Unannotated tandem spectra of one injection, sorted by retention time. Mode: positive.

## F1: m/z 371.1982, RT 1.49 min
{"ms2": {"57.078": 5, "59.064": 12, "116.961": 3, "129.049": 4, "134.976": 2, "141.072": 6, "142.075": 10, "143.080": 7, "145.105": 7, "157.103": 7, "158.102": 11, "159.020": 24, "195.038": 27, "215.085": 13, "251.187": 1, "268.258": 15, "269.202": 11, "330.160": 5, "354.199": 4, "354.302": 4, "371.200": 100}}

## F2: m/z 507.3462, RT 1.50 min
{"ms2": {"93.087": 1, "105.070": 4, "106.076": 3, "120.057": 1, "195.036": 10, "249.105": 1, "250.117": 1, "267.164": 1, "267.179": 1, "294.107": 2, "366.275": 4, "370.172": 1, "387.220": 3, "490.233": 23, "507.342": 100}}

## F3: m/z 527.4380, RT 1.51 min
{"ms2": {"59.063": 28, "195.026": 2, "219.170": 8, "333.131": 4, "338.279": 4, "386.281": 12, "527.440": 100}}

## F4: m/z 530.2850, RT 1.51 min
{"ms2": {"91.056": 3, "100.112": 3, "103.043": 13, "133.100": 3, "157.053": 4, "161.128": 6, "203.184": 6, "269.226": 5, "336.220": 4, "389.266": 85, "410.167": 4, "471.224": 7, "471.253": 20, "485.293": 18, "513.285": 12, "518.302": 2, "518.325": 7, "530.287": 100}}

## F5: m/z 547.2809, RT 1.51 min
{"ms2": {"59.062": 10, "104.113": 6, "165.099": 7, "184.072": 100, "185.076": 20, "195.039": 21, "247.207": 5, "291.230": 5, "404.222": 4, "529.334": 5, "529.357": 28, "530.374": 19, "530.394": 10, "547.285": 73}}

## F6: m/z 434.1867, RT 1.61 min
{"ms2": {"58.069": 3, "119.088": 6, "121.094": 3, "129.071": 5, "134.037": 100, "374.228": 11, "417.170": 17, "417.215": 23, "417.338": 6, "434.191": 90}}

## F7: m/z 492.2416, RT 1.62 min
{"ms2": {"59.063": 35, "195.039": 17, "251.044": 6, "307.102": 17, "307.117": 3, "363.175": 38, "384.241": 18, "392.744": 3, "419.223": 18, "447.178": 3, "457.332": 12, "475.279": 9, "475.297": 28, "475.320": 7, "475.374": 7, "492.236": 100}}

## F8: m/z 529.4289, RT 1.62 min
{"ms2": {"59.063": 39, "195.036": 22, "213.157": 9, "217.017": 18, "231.161": 5, "335.124": 11, "335.135": 66, "335.214": 45, "364.666": 12, "388.291": 100, "469.155": 7, "512.415": 14, "529.428": 26}}

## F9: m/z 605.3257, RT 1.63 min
{"ms2": {"59.062": 9, "184.071": 10, "217.020": 12, "411.045": 4, "496.330": 4, "508.326": 6, "508.436": 2, "529.340": 4, "546.347": 4, "546.368": 10, "547.356": 72, "547.403": 5, "603.497": 8, "605.317": 100}}

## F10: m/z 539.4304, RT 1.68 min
{"ms2": {"104.107": 5, "125.010": 4, "137.095": 4, "184.073": 28, "193.169": 6, "195.031": 13, "279.237": 7, "280.235": 7, "313.277": 8, "347.296": 6, "370.320": 4, "371.239": 4, "374.308": 6, "379.287": 4, "391.352": 25, "393.379": 8, "468.374": 5, "485.394": 16, "486.408": 7, "503.382": 5, "503.406": 7, "503.418": 17, "504.410": 94, "521.418": 100, "521.448": 5, "521.469": 2, "522.427": 44, "539.438": 76}}

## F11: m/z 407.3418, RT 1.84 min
{"ms2": {"89.061": 16, "133.086": 28, "149.024": 8, "151.103": 6, "167.031": 7, "177.116": 6, "195.035": 18, "195.123": 10, "208.036": 21, "217.027": 6, "224.063": 30, "226.050": 8, "228.206": 18, "239.149": 93, "279.154": 12, "279.231": 9, "282.054": 47, "298.084": 12, "306.132": 6, "326.228": 6, "327.228": 6, "345.216": 10, "347.192": 45, "349.211": 10, "354.262": 24, "362.252": 7, "372.297": 17, "407.338": 100}}

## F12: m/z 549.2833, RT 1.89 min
{"ms2": {"59.063": 11, "86.096": 1, "116.969": 1, "125.001": 1, "134.069": 1, "183.033": 1, "184.070": 5, "185.080": 3, "195.035": 4, "229.005": 2, "268.153": 1, "435.167": 1, "437.192": 2, "469.383": 1, "490.234": 3, "490.254": 2, "493.205": 2, "513.430": 1, "531.327": 2, "531.366": 1, "532.196": 2, "532.205": 1, "549.289": 100}}

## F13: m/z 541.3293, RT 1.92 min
{"ms2": {"104.105": 9, "123.117": 3, "133.103": 1, "141.118": 4, "163.105": 3, "163.110": 8, "219.175": 22, "245.226": 6, "281.250": 24, "299.255": 6, "317.277": 15, "319.193": 9, "377.245": 5, "470.398": 11, "487.407": 8, "488.397": 13, "488.422": 5, "495.396": 20, "504.337": 14, "504.356": 8, "505.418": 11, "505.439": 11, "506.413": 5, "506.439": 14, "523.444": 21, "524.315": 3, "524.448": 12, "541.335": 100}}

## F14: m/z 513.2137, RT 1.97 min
{"ms2": {"184.072": 2, "195.035": 6, "232.982": 11, "250.983": 7, "319.197": 7, "457.151": 100, "478.394": 4, "513.219": 87}}

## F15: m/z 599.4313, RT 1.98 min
{"ms2": {"319.194": 100, "337.205": 24, "470.226": 3, "526.296": 6, "599.438": 65}}

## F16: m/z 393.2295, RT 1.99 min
{"ms2": {"59.063": 13, "149.024": 100, "149.031": 15, "262.181": 34, "263.172": 14, "277.206": 28, "334.162": 8, "393.230": 42}}

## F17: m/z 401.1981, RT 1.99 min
{"ms2": {"59.062": 2, "71.087": 1, "195.033": 3, "289.070": 1, "289.084": 1, "294.216": 2, "341.093": 2, "341.190": 15, "401.196": 100}}

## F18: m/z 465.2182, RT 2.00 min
{"ms2": {"119.088": 13, "131.088": 5, "143.087": 5, "145.098": 6, "149.030": 4, "167.060": 3, "175.020": 7, "195.120": 9, "197.070": 7, "197.082": 7, "208.129": 8, "213.076": 10, "220.126": 41, "223.146": 17, "225.067": 9, "235.148": 100, "235.170": 8, "237.161": 25, "259.017": 14, "281.113": 22, "283.053": 4, "313.135": 30, "331.149": 67, "377.094": 21, "409.105": 14, "433.161": 4, "448.352": 4, "465.223": 26}}

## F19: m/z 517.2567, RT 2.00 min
{"ms2": {"119.089": 100, "133.057": 12, "457.164": 65}}

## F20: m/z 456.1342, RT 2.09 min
{"ms2": {"89.065": 3, "133.087": 2, "299.026": 10, "340.705": 3, "349.226": 3, "369.076": 5, "399.078": 62, "415.114": 28, "417.083": 15, "421.061": 5, "433.118": 33, "443.113": 15, "456.136": 100}}

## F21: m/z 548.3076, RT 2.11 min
{"ms2": {"119.086": 34, "133.065": 6, "235.147": 2, "263.128": 10, "307.118": 3, "397.201": 10, "411.179": 5, "489.237": 6, "531.274": 100, "548.307": 55}}

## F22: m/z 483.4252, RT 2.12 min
{"ms2": {"89.060": 25, "90.064": 4, "104.106": 3, "133.086": 28, "134.089": 9, "177.112": 12, "178.112": 5, "184.073": 2, "195.123": 4, "221.139": 2, "239.148": 3, "240.151": 2, "283.175": 100, "284.178": 99, "466.382": 51}}

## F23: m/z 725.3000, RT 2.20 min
{"ms2": {"116.969": 7, "195.035": 100, "237.084": 10, "531.274": 4, "725.303": 81}}

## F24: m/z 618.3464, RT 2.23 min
{"ms2": {"70.065": 1, "87.095": 1, "88.076": 9, "119.084": 5, "119.098": 1, "195.034": 1, "263.126": 7, "279.124": 1, "339.263": 1, "397.206": 5, "411.166": 1, "411.193": 1, "474.252": 1, "531.273": 24, "533.346": 4, "618.343": 100}}

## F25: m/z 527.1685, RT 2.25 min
{"ms2": {"184.073": 3, "184.083": 1, "187.090": 1, "195.036": 4, "223.047": 1, "224.062": 3, "227.048": 2, "272.212": 1, "327.201": 3, "398.055": 1, "453.118": 2, "454.129": 6, "454.146": 4, "471.123": 1, "509.179": 3, "510.185": 53, "510.412": 3, "527.171": 100}}

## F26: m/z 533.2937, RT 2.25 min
{"ms2": {"59.062": 7, "119.087": 100, "120.088": 42, "121.092": 15, "128.918": 5, "133.065": 25, "134.068": 8, "135.072": 4, "237.164": 32, "238.176": 4, "264.130": 4, "265.134": 6, "279.121": 6, "297.139": 6, "309.130": 10, "399.197": 21, "412.186": 9, "413.196": 6, "430.277": 5, "473.234": 3, "473.264": 20, "474.268": 90}}

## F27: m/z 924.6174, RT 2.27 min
{"ms2": {"195.123": 27, "377.326": 61, "394.353": 100, "531.272": 5, "548.302": 5, "651.404": 2, "668.281": 2, "847.617": 4, "924.611": 9}}

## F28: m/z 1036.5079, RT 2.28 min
{"ms2": {"119.088": 3, "307.119": 2, "397.202": 6, "411.183": 2, "531.274": 100, "547.271": 3, "548.300": 41, "1036.508": 31}}

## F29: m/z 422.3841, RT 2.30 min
{"ms2": {"149.019": 2, "195.035": 13, "195.122": 27, "286.969": 5, "315.002": 5, "331.172": 2, "345.214": 4, "362.251": 4, "377.258": 4, "377.323": 6, "387.320": 12, "404.353": 1, "405.162": 1, "405.279": 8, "422.380": 100}}

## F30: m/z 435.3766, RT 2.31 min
{"ms2": {"59.062": 60, "165.029": 13, "229.003": 8, "295.182": 20, "296.190": 9, "375.273": 10, "377.199": 7, "382.310": 3, "393.169": 24, "418.265": 14, "435.381": 100}}

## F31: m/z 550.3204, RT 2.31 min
{"ms2": {"119.086": 20, "120.088": 7, "133.063": 2, "237.165": 4, "263.125": 2, "264.131": 5, "265.131": 3, "308.119": 2, "309.132": 4, "356.284": 4, "399.210": 3, "413.192": 5, "490.224": 6, "532.272": 3, "533.279": 100}}

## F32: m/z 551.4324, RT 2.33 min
{"ms2": {"119.085": 18, "120.090": 10, "133.065": 5, "135.079": 2, "237.163": 6, "238.165": 10, "279.131": 5, "280.125": 3, "294.990": 7, "295.195": 100, "295.246": 2, "309.127": 14, "310.150": 2, "313.204": 43, "331.222": 6, "355.284": 3, "356.284": 3, "400.207": 3, "413.190": 9, "414.185": 7, "491.225": 7, "534.283": 96, "534.345": 2, "551.439": 71}}

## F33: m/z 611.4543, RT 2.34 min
{"ms2": {"279.231": 3, "280.231": 2, "295.196": 97, "313.205": 42, "331.219": 4, "355.218": 12, "403.356": 2, "404.360": 4, "551.247": 2, "551.435": 100, "558.456": 10, "569.442": 5, "569.459": 2, "576.471": 18, "593.491": 3, "594.478": 13, "594.501": 2}}

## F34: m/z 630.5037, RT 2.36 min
{"ms2": {"89.062": 2, "100.112": 3, "119.085": 2, "133.066": 1, "133.086": 3, "134.090": 2, "135.095": 1, "177.111": 2, "178.115": 1, "179.132": 1, "221.136": 1, "222.140": 1, "263.126": 1, "281.235": 1, "307.117": 1, "310.182": 1, "327.202": 1, "328.203": 1, "397.198": 2, "411.168": 1, "411.190": 1, "415.253": 5, "416.256": 10, "417.261": 11, "531.274": 11, "532.329": 1, "613.485": 3, "630.505": 100}}

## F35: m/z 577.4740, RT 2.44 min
{"ms2": {"119.085": 26, "120.090": 9, "133.064": 7, "139.111": 2, "195.036": 9, "236.143": 2, "263.129": 10, "264.133": 8, "279.230": 3, "307.125": 3, "321.209": 23, "339.220": 3, "339.232": 3, "391.365": 6, "398.191": 3, "398.210": 3, "411.170": 2, "412.181": 5, "417.330": 3, "463.377": 3, "497.432": 2, "515.239": 2, "517.245": 17, "531.279": 15, "532.278": 88, "559.471": 29, "577.479": 100}}

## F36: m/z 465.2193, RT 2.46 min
{"ms2": {"119.084": 10, "131.089": 6, "207.112": 6, "209.142": 3, "220.122": 30, "223.148": 28, "225.068": 21, "235.148": 100, "237.166": 23, "251.144": 6, "281.091": 3, "299.117": 19, "313.131": 7, "331.147": 88, "405.210": 6, "465.219": 23}}

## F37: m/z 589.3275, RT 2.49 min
{"ms2": {"59.062": 15, "306.247": 1, "447.790": 1, "531.280": 1, "546.359": 1, "547.359": 1, "571.446": 1, "572.290": 1, "589.327": 100}}

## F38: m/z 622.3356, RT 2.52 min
{"ms2": {"86.096": 2, "104.109": 3, "162.950": 2, "184.074": 16, "296.059": 2, "447.215": 2, "459.219": 8, "506.276": 2, "506.294": 3, "506.322": 3, "524.364": 3, "524.381": 5, "562.313": 12, "562.340": 2, "605.435": 3, "622.338": 100}}

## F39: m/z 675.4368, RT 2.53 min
{"ms2": {"184.073": 16, "185.071": 4, "393.052": 4, "393.220": 2, "481.316": 5, "487.286": 2, "617.493": 3, "639.462": 1, "673.258": 3, "675.447": 100}}

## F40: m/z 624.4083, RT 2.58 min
{"ms2": {"59.063": 20, "104.108": 1, "184.074": 1, "185.080": 1, "219.175": 1, "293.207": 1, "323.228": 1, "447.212": 2, "477.229": 1, "504.243": 2, "506.284": 2, "506.309": 1, "524.305": 1, "524.371": 5, "525.373": 14, "546.347": 1, "562.286": 1, "562.318": 13, "564.200": 1, "571.390": 1, "571.465": 2, "589.133": 1, "589.458": 1, "607.395": 1, "607.458": 1, "624.413": 100}}

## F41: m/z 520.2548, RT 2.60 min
{"ms2": {"147.019": 10, "184.074": 2, "241.063": 3, "321.031": 33, "377.092": 96, "433.154": 38, "447.166": 4, "503.233": 100, "503.413": 3, "520.258": 24}}

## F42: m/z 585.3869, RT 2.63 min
{"ms2": {"163.113": 1, "195.036": 10, "203.145": 1, "204.142": 2, "219.175": 58, "220.178": 67, "221.181": 28, "371.222": 1, "372.234": 2, "512.309": 3, "568.466": 4, "585.392": 100}}

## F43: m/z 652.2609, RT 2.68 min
{"ms2": {"184.072": 13, "185.077": 11, "321.224": 12, "579.219": 16, "635.292": 100, "637.296": 25}}

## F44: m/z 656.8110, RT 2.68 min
{"ms2": {"526.185": 4, "527.186": 8, "581.241": 7, "582.245": 8, "583.247": 38, "637.304": 22, "638.306": 3, "639.311": 100, "654.331": 3, "656.809": 5}}

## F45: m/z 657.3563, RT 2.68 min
{"ms2": {"527.186": 4, "528.192": 5, "581.245": 4, "582.247": 4, "583.249": 10, "584.253": 30, "637.307": 11, "638.305": 10, "639.312": 7, "640.315": 100}}

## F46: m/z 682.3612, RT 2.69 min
{"ms2": {"525.180": 2, "581.239": 11, "637.303": 24, "682.364": 100}}

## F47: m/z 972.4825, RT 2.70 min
{"ms2": {"581.244": 13, "637.306": 100, "654.332": 25, "972.484": 20}}

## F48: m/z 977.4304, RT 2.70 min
{"ms2": {"581.242": 16, "637.302": 27, "639.291": 4, "654.343": 3, "659.285": 100, "660.300": 6, "977.438": 84}}

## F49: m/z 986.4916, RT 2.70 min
{"ms2": {"525.169": 5, "581.240": 22, "637.307": 98, "638.315": 2, "654.312": 4, "654.339": 11, "659.282": 6, "659.312": 3, "660.281": 9, "675.263": 3, "676.269": 10, "682.364": 100, "986.500": 44}}

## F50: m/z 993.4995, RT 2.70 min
{"ms2": {"59.066": 3, "581.235": 24, "637.303": 100, "638.274": 7, "638.311": 36, "638.348": 3, "654.318": 25, "655.372": 3, "659.284": 6, "675.265": 5, "695.359": 68, "695.393": 6, "696.359": 27, "696.379": 5}}

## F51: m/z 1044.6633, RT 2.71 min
{"ms2": {"133.087": 2, "195.122": 17, "391.343": 57, "408.370": 100, "637.310": 26, "654.324": 6, "654.349": 3, "659.304": 3, "974.432": 4, "975.419": 3, "984.544": 10, "1044.665": 21}}

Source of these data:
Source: Homo sapiens
Study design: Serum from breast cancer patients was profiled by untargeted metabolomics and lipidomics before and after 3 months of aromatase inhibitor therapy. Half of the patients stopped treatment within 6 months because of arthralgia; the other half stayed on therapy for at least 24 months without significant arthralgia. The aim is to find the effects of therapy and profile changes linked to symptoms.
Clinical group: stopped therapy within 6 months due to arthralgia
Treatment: before aromatase inhibitor therapy
Time: baseline
Material: serum
Method: positive mode
Data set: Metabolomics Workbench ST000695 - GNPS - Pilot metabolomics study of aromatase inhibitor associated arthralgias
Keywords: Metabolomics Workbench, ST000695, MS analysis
